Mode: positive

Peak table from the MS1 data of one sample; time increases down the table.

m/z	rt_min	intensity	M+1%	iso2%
673.441	14.79	3.6e1	-	-
554.564	14.79	2.8e1	-	-
534.501	14.79	2.3e1	-	-
184.986	14.80	6.8e1	13	44
245.882	14.80	3.1e1	-	-
947.523	14.80	2.8e1	-	-
544.198	14.80	1.5e1	-	-
354.341	14.81	5.3e1	-	-
685.131	14.81	4.5e1	-	-
604.584	14.81	2.2e1	-	-
521.240	14.81	2.1e1	-	-
576.544	14.81	2.0e1	-	-
509.429	14.81	6.2e1	-	-
496.486	14.81	2.6e1	-	-
468.272	14.81	2.6e1	-	-
304.977	14.81	2.3e1	-	-
513.234	14.81	2.2e1	-	-
484.278	14.81	2.2e1	-	-
580.590	14.81	2.1e1	-	-
696.350	14.81	1.7e1	-	-
165.992	14.81	1.6e1	-	-
873.519	14.82	7.7e1	-	-
689.481	14.82	4.2e1	-	-
527.438	14.82	3.7e1	-	-
989.514	14.82	2.5e1	-	-
622.625	14.82	1.8e1	-	-
467.279	14.83	6.8e1	-	-
851.543	14.83	3.7e1	-	-
1022.453	14.83	3.1e1	-	-
620.609	14.83	2.5e1	-	-
540.546	14.83	2.2e1	-	-
560.519	14.83	1.8e1	-	-
639.125	14.84	5.1e1	-	-
512.233	14.84	3.3e1	-	-
578.559	14.84	2.6e1	-	-
968.563	14.84	2.5e1	-	-
182.188	14.84	1.9e1	-	-
494.474	14.85	3.1e1	-	-
528.334	14.85	2.3e1	-	-
578.189	14.86	3.7e1	-	-
543.198	14.86	3.5e1	-	-
494.465	14.86	2.8e1	-	-
522.515	14.86	2.4e1	-	-
434.234	14.86	1.8e1	-	-
492.456	14.86	1.8e1	-	-
542.209	14.87	4.4e1	-	-
485.285	14.87	4.3e1	-	-
552.548	14.87	2.8e1	-	-
608.615	14.87	2.7e1	-	-
538.197	14.87	2.4e1	-	-
633.418	14.87	2.2e1	-	-
504.463	14.87	1.7e1	-	-
449.269	14.87	5.5e1	-	-
546.503	14.87	2.1e1	-	-
574.538	14.87	2.1e1	-	-
182.192	14.87	1.9e1	-	-
1025.463	14.87	1.7e1	-	-
621.613	14.87	1.6e1	-	-
640.127	14.88	2.8e1	-	-
580.580	14.88	2.7e1	-	-
223.997	14.89	3.4e1	-	-
604.581	14.89	3.3e1	-	-
144.986	14.89	3.2e1	-	-
536.196	14.89	2.5e1	118	-
524.506	14.89	2.4e1	-	-
610.641	14.89	2.3e1	-	-
114.017	14.89	1.9e1	-	-
241.889	14.89	1.7e1	-	-
537.514	14.89	1.7e1	-	-
256.920	14.89	1.6e1	-	-
498.511	14.89	1.5e1	-	-
290.611	14.90	3.8e1	38	-
646.616	14.90	1.7e1	-	-
658.630	14.90	1.6e1	-	-
580.212	14.91	2.6e1	-	-
987.519	14.91	2.5e1	-	-
622.628	14.91	2.5e1	-	-
538.531	14.91	2.5e1	-	-
449.262	14.92	5.2e1	-	-
314.278	14.92	5.1e1	-	-
641.132	14.92	3.6e1	-	-
291.609	14.92	2.8e1	-	-
510.501	14.92	2.7e1	-	-
650.658	14.92	2.0e1	-	-
567.570	14.92	1.5e1	-	-
578.199	14.92	3.1e1	-	-
115.966	14.93	3.8e1	-	-
600.423	14.93	3.1e1	-	-
564.556	14.93	2.8e1	-	-
578.570	14.93	2.2e1	-	-
601.436	14.93	1.8e1	-	-
542.203	14.94	3.7e1	-	-
433.229	14.94	2.5e1	-	-
304.973	14.95	2.8e1	-	-
620.617	14.95	2.8e1	-	-
649.404	14.95	2.4e1	-	-
490.439	14.95	1.7e1	-	-
639.127	14.96	4.7e1	-	-
110.018	14.96	2.8e1	-	-
624.628	14.96	2.5e1	-	-
636.649	14.96	2.3e1	-	-
470.473	14.96	2.0e1	-	-
586.538	14.96	1.5e1	-	-
101.072	14.97	4.9e1	-	-
543.204	14.97	4.2e1	-	-
494.480	14.97	2.8e1	-	-
395.365	14.97	1.9e1	-	-
580.224	14.97	1.7e1	-	-
641.124	14.98	3.1e1	-	-
1023.474	14.98	2.6e1	-	-
492.457	14.98	2.4e1	-	-
602.559	14.98	2.2e1	-	-
642.501	14.98	2.0e1	-	-
987.520	14.98	1.5e1	-	-
284.916	14.98	5.1e1	-	-
314.285	14.98	4.8e1	-	-
606.600	14.98	3.2e1	-	-
468.269	14.98	2.2e1	-	-
615.406	14.99	5.5e1	-	-
271.093	14.99	5.0e1	-	-
534.501	14.99	3.2e1	-	-
114.016	14.99	2.5e1	-	-
521.240	14.99	2.1e1	-	-
535.500	14.99	2.0e1	-	-
599.412	15.00	7.2e1	-	-
614.416	15.00	4.9e1	-	-
617.423	15.00	3.9e1	-	-
554.564	15.00	3.4e1	-	-
482.476	15.00	2.4e1	-	-
100.959	15.00	1.8e1	-	-
263.239	15.01	6.9e1	-	-
335.166	15.01	4.8e1	-	-
600.430	15.01	4.2e1	-	-
144.982	15.01	4.1e1	-	-
540.191	15.01	4.0e1	-	-
522.506	15.01	3.6e1	-	-
520.484	15.01	3.4e1	-	-
560.528	15.01	2.9e1	-	-
537.192	15.01	2.7e1	-	-
523.505	15.01	2.2e1	-	-
485.292	15.02	4.5e1	-	-
562.545	15.02	2.5e1	-	-
499.328	15.02	2.4e1	-	-
824.533	15.02	2.2e1	-	-
336.327	15.03	6.2e1	-	-
617.411	15.03	3.8e1	-	-
608.620	15.03	2.5e1	-	-
616.421	15.03	5.0e1	-	-
510.497	15.03	3.4e1	-	-
286.908	15.03	2.2e1	-	-
582.248	15.03	1.9e1	-	-
524.506	15.04	3.6e1	-	-
664.670	15.04	2.5e1	-	-
549.519	15.04	2.0e1	-	-
642.595	15.04	1.6e1	-	-
589.546	15.05	2.0e1	-	-
609.604	15.05	1.8e1	-	-
182.192	15.05	1.5e1	-	-
284.912	15.06	4.6e1	-	-
630.602	15.06	2.5e1	-	-
512.524	15.06	2.3e1	-	-
574.533	15.06	2.3e1	-	-
558.511	15.06	1.7e1	-	-
142.992	15.07	4.4e1	-	-
564.554	15.07	4.2e1	51	-
536.526	15.07	3.7e1	-	-
526.533	15.07	2.6e1	-	-
576.548	15.07	2.1e1	-	-
523.515	15.07	2.0e1	-	-
676.661	15.07	1.6e1	-	-
730.517	15.08	6.0e1	42	-
621.275	15.08	3.8e1	-	-
596.608	15.08	3.0e1	-	-
482.466	15.08	2.9e1	-	-
156.991	15.08	2.1e1	-	-
579.570	15.08	2.1e1	-	-
145.959	15.09	6.1e1	-	-
713.486	15.09	6.0e1	-	-
144.981	15.09	4.8e1	-	-
110.021	15.09	3.2e1	-	-
138.978	15.09	3.1e1	-	-
554.572	15.09	2.7e1	-	-
588.559	15.09	2.7e1	-	-
518.471	15.09	2.5e1	-	-
537.522	15.09	2.3e1	-	-
265.258	15.09	2.2e1	-	-
357.288	15.09	2.2e1	-	-
970.620	15.09	1.7e1	-	-
302.982	15.09	5.7e1	-	-
223.989	15.09	4.9e1	-	-
551.431	15.09	3.8e1	-	-
540.564	15.09	3.1e1	-	-
241.887	15.09	2.5e1	-	-
567.567	15.09	2.3e1	-	-
494.810	15.09	2.3e1	-	-
483.270	15.09	2.1e1	-	-
453.792	15.09	2.1e1	-	-
674.661	15.09	2.0e1	-	-
386.209	15.09	1.8e1	-	-
101.968	15.09	1.7e1	-	-
111.279	15.09	1.4e1	-	-
506.472	15.10	2.8e1	-	-
636.629	15.10	2.7e1	-	-
662.652	15.10	2.3e1	-	-
113.521	15.10	2.1e1	-	-
100.955	15.10	1.8e1	-	-
616.413	15.11	4.2e1	-	-
543.210	15.11	3.8e1	-	-
482.475	15.11	2.9e1	-	-
525.530	15.11	2.1e1	-	-
682.157	15.11	1.7e1	-	-
651.692	15.11	1.6e1	-	-
544.202	15.11	1.5e1	-	-
100.013	15.12	7.1e1	-	-
520.494	15.12	3.5e1	-	-
114.016	15.12	3.0e1	-	-
560.524	15.12	2.7e1	-	-
498.509	15.12	2.2e1	-	-
244.887	15.12	1.9e1	-	-
577.550	15.12	1.9e1	-	-
182.198	15.12	1.8e1	-	-
101.509	15.13	5.9e1	-	-
546.503	15.13	3.6e1	-	-
542.205	15.13	3.6e1	-	-
512.512	15.13	2.6e1	-	-
115.967	15.14	7.0e1	-	-
485.301	15.14	4.9e1	-	-
578.568	15.14	4.3e1	-	-
580.212	15.14	2.1e1	-	-
676.685	15.14	1.8e1	-	-
167.990	15.14	1.7e1	-	-
538.196	15.14	1.6e1	-	-
538.541	15.14	4.5e1	36	-
622.630	15.14	3.6e1	59	-
646.638	15.14	2.5e1	-	-
542.563	15.14	2.2e1	-	-
666.661	15.14	2.0e1	-	-
595.597	15.14	1.7e1	-	-
532.490	15.15	2.6e1	-	-
639.152	15.15	2.3e1	-	-
586.536	15.15	2.2e1	-	-
688.656	15.15	1.6e1	-	-
103.958	15.15	1.6e1	-	-
578.200	15.15	1.5e1	-	-
536.517	15.16	4.0e1	-	-
608.608	15.16	3.7e1	-	-
494.474	15.16	3.2e1	-	-
628.574	15.16	1.9e1	-	-
223.994	15.17	5.2e1	-	-
574.549	15.17	3.1e1	-	-
484.485	15.17	2.9e1	-	-
100.960	15.17	2.4e1	-	-
304.973	15.17	2.1e1	-	-
567.576	15.17	1.9e1	-	-
575.537	15.17	1.5e1	-	-
564.554	15.18	4.2e1	-	-
302.987	15.18	3.9e1	-	-
449.268	15.18	3.5e1	-	-
553.563	15.18	2.2e1	-	-
591.564	15.18	2.1e1	-	-
975.580	15.18	1.9e1	-	-
633.634	15.18	1.8e1	-	-
548.518	15.19	4.9e1	-	-
600.422	15.19	4.1e1	-	-
582.598	15.19	3.6e1	-	-
496.495	15.19	3.5e1	-	-
610.621	15.19	3.1e1	44	-
632.618	15.19	3.1e1	-	-
604.588	15.19	3.0e1	-	-
634.627	15.19	2.9e1	-	-
618.435	15.19	2.2e1	-	-
535.502	15.19	2.0e1	-	-
313.914	15.19	1.7e1	-	-
603.569	15.19	1.6e1	-	-
144.984	15.20	6.1e1	-	-
566.564	15.20	4.7e1	-	-
526.535	15.20	4.0e1	-	-
618.594	15.20	3.9e1	56	-
117.963	15.20	3.4e1	-	-
102.507	15.20	1.9e1	-	-
467.288	15.20	5.2e1	-	-
562.533	15.21	4.1e1	-	-
616.414	15.21	3.5e1	-	-
593.589	15.21	2.6e1	-	-
284.913	15.22	5.4e1	-	-
592.591	15.22	3.7e1	-	-
468.456	15.22	2.2e1	-	-
245.881	15.23	5.0e1	-	-
536.522	15.23	4.9e1	47	-
510.503	15.23	4.6e1	-	-
522.506	15.23	4.4e1	-	-
484.493	15.23	2.8e1	-	-
569.587	15.23	2.5e1	-	-
549.531	15.23	2.4e1	-	-
664.686	15.23	2.2e1	-	-
635.649	15.23	2.0e1	-	-
186.983	15.24	6.3e1	-	-
624.637	15.24	3.5e1	-	-
588.562	15.24	3.3e1	-	-
113.967	15.24	2.5e1	-	-
563.543	15.24	2.1e1	-	-
621.613	15.24	2.0e1	-	-
687.140	15.24	1.7e1	-	-
829.517	15.25	6.8e1	-	-
553.555	15.25	2.2e1	-	-
647.622	15.25	1.7e1	-	-
576.550	15.25	3.8e1	-	-
110.018	15.25	3.0e1	-	-
506.474	15.25	2.6e1	-	-
591.575	15.25	2.3e1	-	-
103.957	15.25	2.0e1	-	-
678.689	15.25	1.8e1	-	-
314.279	15.26	4.9e1	-	-
165.993	15.26	4.8e1	-	-
543.199	15.26	4.4e1	-	-
142.993	15.26	4.1e1	-	-
117.960	15.26	3.1e1	-	-
644.609	15.26	2.7e1	-	-
467.285	15.27	5.2e1	-	-
636.644	15.27	3.6e1	-	-
577.559	15.27	3.1e1	-	-
600.549	15.27	3.1e1	-	-
607.593	15.27	2.7e1	-	-
676.668	15.27	1.9e1	-	-
167.988	15.27	1.5e1	-	-
698.663	15.27	1.5e1	-	-
101.011	15.28	4.7e1	-	-
604.580	15.28	3.8e1	-	-
674.667	15.28	3.1e1	-	-
100.958	15.28	2.6e1	-	-
603.574	15.28	2.4e1	-	-
509.486	15.28	2.3e1	-	-
635.634	15.28	2.1e1	-	-
686.657	15.28	1.9e1	-	-
606.605	15.29	4.3e1	-	-
622.627	15.29	3.9e1	-	-
554.572	15.29	3.3e1	-	-
644.591	15.29	2.7e1	-	-
549.520	15.29	2.4e1	-	-
609.603	15.29	2.2e1	-	-
658.642	15.29	2.0e1	-	-
564.556	15.30	5.0e1	-	-
687.118	15.30	1.8e1	-	-
536.515	15.31	5.2e1	-	-
578.570	15.31	3.9e1	-	-
447.251	15.31	3.9e1	-	-
646.641	15.31	3.3e1	-	-
512.525	15.31	3.1e1	-	-
563.526	15.31	2.8e1	-	-
286.910	15.31	2.6e1	-	-
580.219	15.31	2.5e1	-	-
558.501	15.31	2.3e1	-	-
241.890	15.31	2.3e1	-	-
598.518	15.31	2.0e1	-	-
371.107	15.31	5.4e1	-	-
595.602	15.31	4.2e1	-	-
591.254	15.32	6.0e1	-	-
615.248	15.32	4.9e1	-	-
582.223	15.32	4.8e1	-	-
138.980	15.32	4.2e1	-	-
625.267	15.32	4.1e1	-	-
593.577	15.32	3.1e1	-	-
504.461	15.32	2.1e1	-	-
244.887	15.32	1.8e1	-	-
245.883	15.33	5.9e1	-	-
596.280	15.33	5.6e1	82	-
562.539	15.33	4.9e1	-	-
676.680	15.33	2.9e1	-	-
579.571	15.33	2.6e1	-	-
578.559	15.34	5.3e1	-	-
548.521	15.34	4.9e1	-	-
600.416	15.34	3.6e1	-	-
117.962	15.34	3.0e1	-	-
338.342	15.34	2.8e1	-	-
525.520	15.34	2.3e1	-	-
541.552	15.34	2.0e1	-	-
485.298	15.35	3.7e1	-	-
496.496	15.35	3.6e1	-	-
586.537	15.35	2.9e1	-	-
481.320	15.35	2.7e1	-	-
828.540	15.35	2.3e1	-	-
518.468	15.35	2.1e1	-	-
146.982	15.36	3.2e1	-	-
612.560	15.36	2.7e1	-	-
156.992	15.36	2.4e1	-	-
556.582	15.36	1.8e1	-	-
566.566	15.36	5.0e1	-	-
634.629	15.36	4.1e1	-	-
114.015	15.36	3.0e1	-	-
100.962	15.36	2.9e1	-	-
482.467	15.36	2.0e1	-	-
631.599	15.36	1.7e1	-	-
536.520	15.37	5.5e1	-	-
620.617	15.37	4.3e1	-	-
576.553	15.37	4.2e1	-	-
648.652	15.37	3.6e1	-	-
632.612	15.37	3.4e1	-	-
674.667	15.37	2.7e1	52	-
570.503	15.37	2.1e1	-	-
540.206	15.37	1.5e1	-	-
